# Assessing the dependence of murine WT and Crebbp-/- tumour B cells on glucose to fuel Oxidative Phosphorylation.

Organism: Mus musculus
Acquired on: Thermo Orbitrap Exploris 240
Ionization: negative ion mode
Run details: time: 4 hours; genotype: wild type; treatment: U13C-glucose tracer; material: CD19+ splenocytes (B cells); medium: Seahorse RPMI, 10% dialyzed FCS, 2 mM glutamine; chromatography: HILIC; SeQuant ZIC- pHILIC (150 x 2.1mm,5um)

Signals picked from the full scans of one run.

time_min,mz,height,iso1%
8.21,244.023,3.5e4,-
8.21,327.001,3.4e4,-
8.21,594.171,3.4e4,-
8.22,214.049,5.0e5,7
8.22,202.003,3.1e5,9
8.22,245.971,3.0e5,-
8.22,397.988,3.0e5,15
8.22,183.971,2.3e5,-
8.22,146.042,1.4e5,-
8.22,201.981,1.1e5,-
8.22,383.084,8.8e4,-
8.22,353.037,7.8e4,-
8.22,372.971,4.3e4,-
8.22,191.056,4.2e4,-
8.22,313.004,3.9e4,-
8.22,477.093,3.4e4,-
8.24,184.002,1.0e5,-
8.24,321.015,3.5e4,-
8.25,191.020,7.0e5,-
8.25,208.020,1.8e5,-
8.25,241.996,1.2e5,-
8.25,329.124,8.6e4,-
8.25,307.115,6.6e4,-
8.25,189.040,5.2e4,-
8.25,498.147,4.4e4,-
8.25,393.020,4.1e4,-
8.27,379.116,2.5e5,18
8.27,209.030,2.1e5,-
8.27,329.112,8.3e4,-
8.27,357.071,6.9e4,-
8.27,273.992,5.4e4,-
8.27,307.968,5.1e4,-
8.27,313.931,3.6e4,-
8.27,540.200,3.4e4,-
8.27,266.038,3.4e4,-
8.28,351.094,9.9e4,-
8.28,267.072,9.3e4,-
8.28,208.935,5.7e4,-
8.28,122.968,3.8e4,-
8.28,328.925,3.3e4,-
8.30,172.958,6.5e5,-
8.30,154.947,1.3e5,-
8.30,165.058,8.9e4,-
8.30,156.943,7.2e4,-
8.30,174.955,4.7e4,-
8.30,83.025,3.8e4,-
8.30,562.182,3.6e4,-
8.30,298.914,3.4e4,-
8.32,206.047,1.5e5,-
8.32,349.120,1.0e5,-
8.32,323.047,7.0e4,-
8.32,512.153,4.1e4,-
8.32,240.022,4.0e4,-
8.32,339.012,4.0e4,-
8.32,489.143,3.5e4,-
8.32,222.915,3.3e4,-
8.33,301.065,3.0e5,13
8.33,78.959,1.7e5,-
8.33,317.030,6.1e4,-
8.33,548.166,4.7e4,-
8.33,280.036,4.3e4,-
8.35,195.906,7.1e5,-
8.35,182.059,4.5e5,8
8.35,192.911,2.3e5,-
8.35,117.929,8.3e4,-
8.35,359.060,4.0e4,-
8.35,160.062,3.5e4,-
8.35,122.985,3.3e4,-
8.36,244.059,6.3e5,8
8.36,135.040,2.6e5,-
8.36,486.081,6.1e4,-
8.36,343.056,3.9e4,-
8.38,337.078,2.3e5,-
8.38,393.073,7.5e4,-
8.38,450.068,3.3e4,-
8.39,154.012,3.6e5,-
8.39,315.096,3.2e5,12
8.39,470.116,1.1e5,-
8.39,681.204,1.0e5,32
8.39,526.184,7.5e4,-
8.39,659.222,5.3e4,-
8.39,631.200,5.2e4,-
8.39,459.038,4.0e4,-
8.39,492.097,3.5e4,-
8.39,483.078,3.5e4,-
8.41,114.020,2.4e5,-
8.41,448.134,1.6e5,-
8.41,625.135,1.1e5,28
8.41,619.118,8.1e4,-
8.41,309.019,4.7e4,-
8.41,836.223,4.0e4,-
8.41,156.030,3.3e4,-
8.42,115.004,5.5e5,6
8.42,143.976,3.7e5,-
8.42,273.883,3.4e5,-
8.42,135.040,3.4e5,-
8.42,350.860,3.2e5,-
8.42,317.979,3.1e5,-
8.42,192.911,2.5e5,-
8.42,232.925,2.1e5,-
